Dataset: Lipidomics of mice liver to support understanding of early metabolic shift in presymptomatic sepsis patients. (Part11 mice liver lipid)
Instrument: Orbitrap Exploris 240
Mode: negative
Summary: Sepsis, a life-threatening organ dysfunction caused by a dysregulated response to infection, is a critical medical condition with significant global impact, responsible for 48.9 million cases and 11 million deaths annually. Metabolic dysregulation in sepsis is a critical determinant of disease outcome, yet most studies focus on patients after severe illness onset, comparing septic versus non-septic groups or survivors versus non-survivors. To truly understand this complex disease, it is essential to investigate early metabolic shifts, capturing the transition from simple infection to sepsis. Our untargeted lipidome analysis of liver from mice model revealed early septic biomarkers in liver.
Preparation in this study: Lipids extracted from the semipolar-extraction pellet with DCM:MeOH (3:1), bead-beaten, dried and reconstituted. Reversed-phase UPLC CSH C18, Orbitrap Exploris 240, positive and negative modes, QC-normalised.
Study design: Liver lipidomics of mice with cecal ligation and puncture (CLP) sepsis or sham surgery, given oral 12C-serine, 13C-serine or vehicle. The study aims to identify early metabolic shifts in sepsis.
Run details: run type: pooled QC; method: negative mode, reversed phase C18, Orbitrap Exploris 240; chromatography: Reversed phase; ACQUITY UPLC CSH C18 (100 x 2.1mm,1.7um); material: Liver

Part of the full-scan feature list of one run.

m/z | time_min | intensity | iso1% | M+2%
803.104 | 5.10 | 5.0e5 | 63 | 52
817.157 | 5.10 | 4.2e5 | 71 | 56
999.129 | 5.10 | 2.7e5 | 94 | 83
953.122 | 5.11 | 6.8e5 | 94 | 98
588.467 | 5.11 | 5.5e5 | 42 | -
745.111 | 5.11 | 4.2e5 | 72 | 54
711.142 | 5.11 | 1.4e5 | 46 | -
728.108 | 5.12 | 4.8e5 | - | -
677.046 | 5.12 | 2.0e5 | - | -
769.148 | 5.12 | 1.5e5 | 62 | 71
662.084 | 5.13 | 4.1e5 | - | -
709.182 | 5.13 | 4.0e5 | 55 | 36
219.845 | 5.13 | 3.1e5 | - | -
663.084 | 5.13 | 3.0e5 | 59 | 32
563.130 | 5.13 | 2.9e5 | 47 | 36
623.168 | 5.13 | 2.3e5 | 50 | 37
795.518 | 5.13 | 1.9e5 | 64 | -
695.997 | 5.13 | 1.8e5 | 49 | 70
678.046 | 5.13 | 1.5e5 | - | -
704.026 | 5.14 | 1.3e6 | 53 | 98
461.116 | 5.14 | 4.7e5 | 40 | 24
800.141 | 5.14 | 3.6e5 | - | -
299.002 | 5.14 | 3.4e5 | 10 | -
764.037 | 5.14 | 3.4e5 | 60 | 85
221.842 | 5.14 | 1.9e5 | - | -
507.121 | 5.14 | 1.8e5 | - | -
774.065 | 5.14 | 1.7e5 | 64 | 59
346.018 | 5.14 | 1.6e5 | - | -
724.083 | 5.15 | 1.4e6 | 46 | 35
671.099 | 5.15 | 7.5e5 | 65 | 52
708.021 | 5.15 | 4.9e5 | 40 | 24
738.136 | 5.15 | 4.2e5 | - | -
579.161 | 5.15 | 3.8e5 | 54 | 33
730.105 | 5.15 | 3.8e5 | 42 | -
739.136 | 5.15 | 3.6e5 | 52 | 20
822.529 | 5.15 | 2.7e5 | 70 | -
729.109 | 5.15 | 2.7e5 | - | -
256.955 | 5.16 | 1.0e6 | - | -
769.502 | 5.16 | 6.6e5 | 48 | -
881.518 | 5.16 | 5.1e5 | 57 | 20
679.045 | 5.16 | 2.4e5 | 50 | 60
977.171 | 5.18 | 3.3e5 | 86 | 93
840.009 | 5.22 | 2.2e5 | 59 | -
839.012 | 5.22 | 1.5e5 | - | -
755.114 | 5.23 | 9.0e5 | 69 | 46
829.115 | 5.23 | 7.0e5 | 76 | -
205.840 | 5.23 | 1.6e5 | - | -
595.100 | 5.24 | 2.0e5 | - | -
201.071 | 5.25 | 4.6e5 | - | -
917.022 | 5.25 | 2.8e5 | - | -
892.531 | 5.25 | 2.1e5 | - | -
802.121 | 5.26 | 9.7e5 | - | -
804.121 | 5.26 | 7.6e5 | 64 | -
903.115 | 5.26 | 4.4e5 | - | -
986.958 | 5.26 | 3.2e5 | - | -
876.037 | 5.26 | 3.0e5 | - | -
928.013 | 5.26 | 2.9e5 | - | -
872.080 | 5.26 | 2.7e5 | - | -
895.008 | 5.26 | 2.1e5 | - | -
931.012 | 5.26 | 2.1e5 | - | -
502.858 | 5.26 | 1.9e5 | - | -
744.174 | 5.27 | 1.4e6 | 31 | -
203.087 | 5.27 | 1.0e6 | - | -
653.086 | 5.27 | 9.7e5 | 60 | 47
803.122 | 5.27 | 8.6e5 | - | -
744.225 | 5.27 | 8.1e5 | 67 | -
891.008 | 5.27 | 4.5e5 | 68 | 86
672.100 | 5.27 | 4.5e5 | - | -
744.251 | 5.27 | 3.6e5 | - | -
844.066 | 5.27 | 3.5e5 | - | -
841.031 | 5.27 | 3.2e5 | 73 | -
877.038 | 5.27 | 2.8e5 | - | -
927.094 | 5.27 | 2.7e5 | - | -
902.114 | 5.27 | 2.6e5 | - | -
984.961 | 5.27 | 2.6e5 | - | -
914.022 | 5.27 | 2.1e5 | - | -
593.122 | 5.27 | 1.8e5 | - | -
811.128 | 5.28 | 1.3e6 | 76 | 38
203.074 | 5.28 | 6.2e5 | - | -
909.089 | 5.28 | 4.5e5 | 53 | 67
843.065 | 5.28 | 3.7e5 | - | -
828.152 | 5.28 | 3.5e5 | - | -
938.041 | 5.28 | 2.4e5 | - | -
588.468 | 5.28 | 2.3e5 | - | -
916.018 | 5.28 | 2.2e5 | - | -
828.060 | 5.28 | 1.9e5 | - | -
815.141 | 5.29 | 1.0e6 | 72 | 79
890.060 | 5.29 | 9.9e5 | 62 | -
865.104 | 5.29 | 4.6e5 | - | -
904.114 | 5.29 | 4.2e5 | - | -
632.493 | 5.29 | 2.8e5 | - | -
903.032 | 5.29 | 2.6e5 | - | -
902.034 | 5.29 | 2.6e5 | - | -
227.492 | 5.29 | 2.5e5 | - | -
901.037 | 5.29 | 2.5e5 | - | -
339.199 | 5.29 | 2.3e5 | - | -
930.012 | 5.29 | 2.2e5 | - | -
866.006 | 5.29 | 2.2e5 | - | -
845.063 | 5.31 | 4.0e5 | 83 | -
835.109 | 5.31 | 3.5e5 | - | -
